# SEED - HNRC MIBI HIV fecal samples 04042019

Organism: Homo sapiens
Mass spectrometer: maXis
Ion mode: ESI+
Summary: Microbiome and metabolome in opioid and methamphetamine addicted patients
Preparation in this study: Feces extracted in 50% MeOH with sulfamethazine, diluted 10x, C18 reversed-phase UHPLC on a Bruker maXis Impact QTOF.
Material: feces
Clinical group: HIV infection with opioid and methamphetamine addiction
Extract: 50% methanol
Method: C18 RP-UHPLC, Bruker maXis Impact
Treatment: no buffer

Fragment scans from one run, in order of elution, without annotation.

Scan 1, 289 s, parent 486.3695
* 95.0573 -> 5;
* 112.0859 -> 31;
* 119.0837 -> 7;
* 159.1145 -> 5;
* 166.0822 -> 6;
* 180.1009 -> 5;
* 217.1591 -> 4;
* 321.2424 -> 5;
* 327.1552 -> 4;
* 433.3350 -> 6;
* 450.3473 -> 67;
* 451.3514 -> 23;
* 468.3577 -> 81;
* 469.3609 -> 40;
* 470.3631 -> 5;
* 486.3682 -> 100

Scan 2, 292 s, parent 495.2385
* 81.0666 -> 2;
* 147.1154 -> 2;
* 161.1306 -> 2;
* 221.1532 -> 3;
* 357.2774 -> 12;
* 379.2585 -> 6;
* 395.2602 -> 2;
* 397.2704 -> 100;
* 398.2734 -> 30;
* 399.2784 -> 3

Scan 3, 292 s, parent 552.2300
* 121.0988 -> 5;
* 149.1285 -> 4;
* 161.1342 -> 4;
* 215.1769 -> 4;
* 357.2768 -> 6;
* 393.2106 -> 4;
* 395.2238 -> 100;
* 396.2294 -> 24;
* 397.2290 -> 4;
* 411.2213 -> 5;
* 413.2357 -> 86;
* 414.2390 -> 23;
* 415.2369 -> 3;
* 431.2457 -> 33;
* 432.2480 -> 10;
* 449.2574 -> 10;
* 475.1812 -> 4;
* 475.3372 -> 5;
* 493.1930 -> 69;
* 494.1973 -> 20;
* 495.1988 -> 7;
* 511.2024 -> 98;
* 512.2073 -> 31;
* 513.2097 -> 9;
* 529.2134 -> 54;
* 530.2168 -> 14;
* 531.2191 -> 7;
* 547.2202 -> 7

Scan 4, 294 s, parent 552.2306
* 109.0999 -> 4;
* 135.1148 -> 4;
* 136.9223 -> 5;
* 147.1134 -> 4;
* 163.1490 -> 4;
* 299.1329 -> 4;
* 357.2760 -> 5;
* 393.1987 -> 6;
* 395.2266 -> 100;
* 396.2299 -> 23;
* 413.2365 -> 77;
* 414.2395 -> 28;
* 415.2348 -> 4;
* 427.2356 -> 4;
* 431.2466 -> 29;
* 432.2473 -> 10;
* 449.2572 -> 11;
* 450.2646 -> 4;
* 475.3380 -> 10;
* 493.1933 -> 59;
* 494.1966 -> 26;
* 511.2036 -> 85;
* 512.2064 -> 30;
* 513.2030 -> 7;
* 529.2139 -> 50;
* 530.2169 -> 13;
* 531.2188 -> 4;
* 547.2208 -> 6

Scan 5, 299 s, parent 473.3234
* 173.1329 -> 2;
* 429.2597 -> 2;
* 430.2651 -> 2;
* 454.2905 -> 7;
* 455.2926 -> 2;
* 470.2851 -> 2;
* 471.3112 -> 4;
* 473.3241 -> 100

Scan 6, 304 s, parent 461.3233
* 107.0849 -> 5;
* 138.0893 -> 4;
* 159.1147 -> 4;
* 161.1344 -> 5;
* 173.1339 -> 4;
* 180.1017 -> 19;
* 189.1620 -> 4;
* 213.1633 -> 5;
* 233.0812 -> 5;
* 365.2838 -> 8;
* 411.2942 -> 4;
* 459.3105 -> 4;
* 461.3224 -> 100

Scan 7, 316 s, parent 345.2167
* 123.0495 -> 4;
* 146.0588 -> 22;
* 147.0549 -> 17;
* 160.0438 -> 3;
* 160.0630 -> 4;
* 161.0684 -> 9;
* 162.0533 -> 7;
* 170.0616 -> 6;
* 175.0799 -> 4;
* 184.0746 -> 10;
* 185.0696 -> 4;
* 186.0931 -> 4;
* 187.0867 -> 10;
* 198.0924 -> 4;
* 200.0949 -> 4;
* 201.1044 -> 3;
* 205.0579 -> 5;
* 206.0672 -> 20;
* 216.0635 -> 10;
* 219.0750 -> 12;
* 282.1837 -> 6;
* 283.2146 -> 4;
* 284.2006 -> 40;
* 285.1971 -> 100;
* 286.2005 -> 17;
* 299.2131 -> 5;
* 327.2105 -> 3;
* 345.2153 -> 26

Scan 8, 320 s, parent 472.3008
* 145.1025 -> 13;
* 253.1948 -> 6;
* 255.2074 -> 8;
* 397.2764 -> 8;
* 399.3260 -> 7;
* 431.2479 -> 8;
* 435.2498 -> 29;
* 454.2925 -> 10;
* 470.2989 -> 7;
* 472.3029 -> 100

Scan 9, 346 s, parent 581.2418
* 142.9388 -> 3;
* 147.1131 -> 3;
* 180.0457 -> 3;
* 188.0698 -> 5;
* 189.0775 -> 3;
* 219.0809 -> 2;
* 297.1250 -> 2;
* 462.1980 -> 3;
* 470.1714 -> 4;
* 488.1843 -> 13;
* 489.1909 -> 4;
* 519.2424 -> 9;
* 520.2424 -> 3;
* 521.2445 -> 3;
* 563.2287 -> 3;
* 579.2322 -> 3;
* 581.2421 -> 100

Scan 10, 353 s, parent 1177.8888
* 339.2675 -> 10;
* 340.2707 -> 2;
* 357.2784 -> 100;
* 358.2815 -> 41;
* 359.2845 -> 5;
* 375.2885 -> 29;
* 376.2920 -> 7;
* 393.2991 -> 3;
* 767.5820 -> 5;
* 768.5856 -> 2;
* 785.5924 -> 24;
* 786.5957 -> 13;
* 787.5995 -> 3

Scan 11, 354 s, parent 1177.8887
* 339.2679 -> 6;
* 357.2784 -> 100;
* 358.2816 -> 26;
* 359.2847 -> 3;
* 375.2888 -> 19;
* 376.2922 -> 5;
* 393.2993 -> 2;
* 767.5828 -> 3;
* 785.5933 -> 15;
* 786.5963 -> 8;
* 787.6003 -> 2

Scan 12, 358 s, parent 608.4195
* 149.1328 -> 5;
* 161.1314 -> 3;
* 163.1476 -> 3;
* 195.1371 -> 4;
* 215.1794 -> 5;
* 221.1535 -> 4;
* 229.1945 -> 4;
* 243.2092 -> 3;
* 247.1687 -> 4;
* 261.1846 -> 3;
* 275.2003 -> 4;
* 321.2566 -> 3;
* 339.2671 -> 6;
* 357.2789 -> 100;
* 358.2818 -> 27;
* 359.2834 -> 4;
* 394.2610 -> 4;
* 395.2279 -> 4;
* 412.2722 -> 3;
* 413.2370 -> 11;
* 414.2415 -> 3;
* 429.2308 -> 10;
* 431.2470 -> 48;
* 432.2508 -> 13;
* 447.2410 -> 9;
* 449.2589 -> 28;
* 450.2605 -> 12;
* 467.2666 -> 5

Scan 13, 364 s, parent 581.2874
* 142.9375 -> 100;
* 145.0580 -> 9;
* 159.0894 -> 8;
* 160.0935 -> 7;
* 160.9475 -> 5;
* 188.0689 -> 42;
* 205.0966 -> 37;
* 321.2603 -> 19;
* 339.2681 -> 18;
* 340.2747 -> 7;
* 413.2960 -> 6;
* 539.2663 -> 12;
* 543.3561 -> 26;
* 544.3596 -> 15;
* 578.3521 -> 5;
* 579.2523 -> 5;
* 581.2837 -> 6

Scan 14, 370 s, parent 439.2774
* 85.0271 -> 1;
* 109.0987 -> 1;
* 128.0305 -> 9;
* 133.0996 -> 2;
* 135.1144 -> 2;
* 137.1307 -> 1;
* 140.0289 -> 2;
* 155.0100 -> 2;
* 159.1133 -> 2;
* 173.1330 -> 1;
* 199.1474 -> 1;
* 203.1801 -> 2;
* 213.0172 -> 2;
* 213.1695 -> 1;
* 227.1794 -> 3;
* 253.1899 -> 1;
* 327.2708 -> 1;
* 334.2367 -> 2;
* 352.2441 -> 39;
* 353.2478 -> 11;
* 377.2796 -> 3;
* 378.2857 -> 2;
* 383.3293 -> 10;
* 384.3366 -> 2;
* 421.2692 -> 10;
* 422.2809 -> 2;
* 437.3039 -> 1;
* 439.2781 -> 100

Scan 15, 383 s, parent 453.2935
* 88.0384 -> 4;
* 155.0087 -> 18;
* 256.9682 -> 5;
* 366.2614 -> 25;
* 367.2652 -> 8;
* 435.2873 -> 8;
* 453.2928 -> 100

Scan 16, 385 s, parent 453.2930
* 98.9823 -> 4;
* 109.1013 -> 2;
* 110.0195 -> 2;
* 128.0317 -> 11;
* 140.0279 -> 2;
* 155.0086 -> 7;
* 159.1169 -> 2;
* 165.0912 -> 2;
* 189.1609 -> 1;
* 227.0599 -> 2;
* 348.2530 -> 3;
* 366.2600 -> 35;
* 367.2660 -> 10;
* 368.2784 -> 2;
* 391.2940 -> 3;
* 395.2581 -> 2;
* 423.2823 -> 1;
* 435.2842 -> 13;
* 436.2868 -> 5;
* 453.2933 -> 100

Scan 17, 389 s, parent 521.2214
* 95.0872 -> 5;
* 256.2639 -> 7;
* 428.1664 -> 8;
* 462.4206 -> 5;
* 500.4250 -> 9;
* 519.3362 -> 10;
* 521.2204 -> 100

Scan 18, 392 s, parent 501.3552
* 107.0816 -> 3;
* 128.0684 -> 3;
* 338.1549 -> 6;
* 380.2011 -> 10;
* 406.1765 -> 3;
* 431.2440 -> 8;
* 499.2982 -> 4;
* 499.3357 -> 8;
* 499.3733 -> 17;
* 501.3559 -> 100

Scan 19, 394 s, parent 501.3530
* 93.0690 -> 3;
* 181.9710 -> 3;
* 374.2231 -> 7;
* 380.2000 -> 3;
* 395.2268 -> 4;
* 414.2425 -> 3;
* 499.2980 -> 3;
* 499.3767 -> 21;
* 501.3539 -> 100

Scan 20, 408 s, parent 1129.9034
* 149.1316 -> 3;
* 163.1471 -> 2;
* 169.1215 -> 2;
* 177.1630 -> 2;
* 195.1375 -> 3;
* 209.1527 -> 3;
* 223.1684 -> 2;
* 245.2257 -> 2;
* 249.1846 -> 3;
* 263.2000 -> 3;
* 323.2729 -> 4;
* 341.2835 -> 14;
* 342.2867 -> 3;
* 359.2941 -> 100;
* 360.2975 -> 26;
* 361.3000 -> 3

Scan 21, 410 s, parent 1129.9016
* 149.1315 -> 2;
* 163.1473 -> 3;
* 169.1210 -> 3;
* 177.1624 -> 2;
* 195.1368 -> 3;
* 209.1534 -> 3;
* 223.1694 -> 2;
* 245.2259 -> 2;
* 249.1834 -> 3;
* 263.2002 -> 3;
* 323.2727 -> 5;
* 341.2832 -> 14;
* 342.2870 -> 4;
* 359.2940 -> 100;
* 360.2971 -> 26;
* 361.3008 -> 3

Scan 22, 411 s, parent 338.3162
* 109.0999 -> 4;
* 121.1013 -> 3;
* 161.1307 -> 3;
* 201.1612 -> 4;
* 213.1618 -> 5;
* 227.1792 -> 4;
* 229.1936 -> 3;
* 268.2989 -> 100;
* 269.3036 -> 25;
* 310.3203 -> 6;
* 323.2729 -> 3;
* 338.3167 -> 61

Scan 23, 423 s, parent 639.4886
* 321.2097 -> 30;
* 322.2129 -> 5;
* 339.2203 -> 100;
* 340.2239 -> 18;
* 341.2248 -> 3;
* 345.2354 -> 2;
* 357.2311 -> 67;
* 358.2330 -> 14;
* 375.2414 -> 14;
* 376.2441 -> 3;
* 639.4874 -> 24

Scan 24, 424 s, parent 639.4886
* 321.2098 -> 30;
* 322.2133 -> 7;
* 337.2054 -> 5;
* 339.2201 -> 100;
* 340.2239 -> 24;
* 343.2196 -> 3;
* 345.2386 -> 7;
* 357.2310 -> 67;
* 358.2381 -> 11;
* 359.2319 -> 3;
* 373.2294 -> 2;
* 375.2422 -> 11;
* 376.2426 -> 3;
* 637.4748 -> 2;
* 639.4898 -> 18

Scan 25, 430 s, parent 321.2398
* 107.0850 -> 4;
* 321.2401 -> 100

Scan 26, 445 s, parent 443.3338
* 165.0896 -> 16;
* 404.1810 -> 5;
* 443.3355 -> 100

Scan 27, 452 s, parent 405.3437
* 83.0854 -> 5;
* 405.3441 -> 100

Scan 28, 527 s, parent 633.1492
* 89.0600 -> 2;
* 223.0612 -> 2;
* 224.0630 -> 2;
* 225.0451 -> 2;
* 268.9898 -> 1;
* 299.0608 -> 2;
* 343.0122 -> 1;
* 355.0681 -> 2;
* 357.0680 -> 5;
* 358.0691 -> 2;
* 371.1012 -> 1;
* 538.5170 -> 2;
* 633.1492 -> 100

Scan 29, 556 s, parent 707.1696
* 149.0433 -> 2;
* 184.8888 -> 4;
* 223.0645 -> 3;
* 299.0571 -> 4;
* 355.0658 -> 3;
* 356.0692 -> 2;
* 357.0687 -> 7;
* 373.0988 -> 3;
* 538.5137 -> 3;
* 694.5837 -> 2;
* 704.6116 -> 4;
* 707.1691 -> 100

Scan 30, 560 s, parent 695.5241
* 190.8979 -> 2;
* 395.2509 -> 3;
* 524.5056 -> 3;
* 692.4664 -> 2;
* 695.5217 -> 100
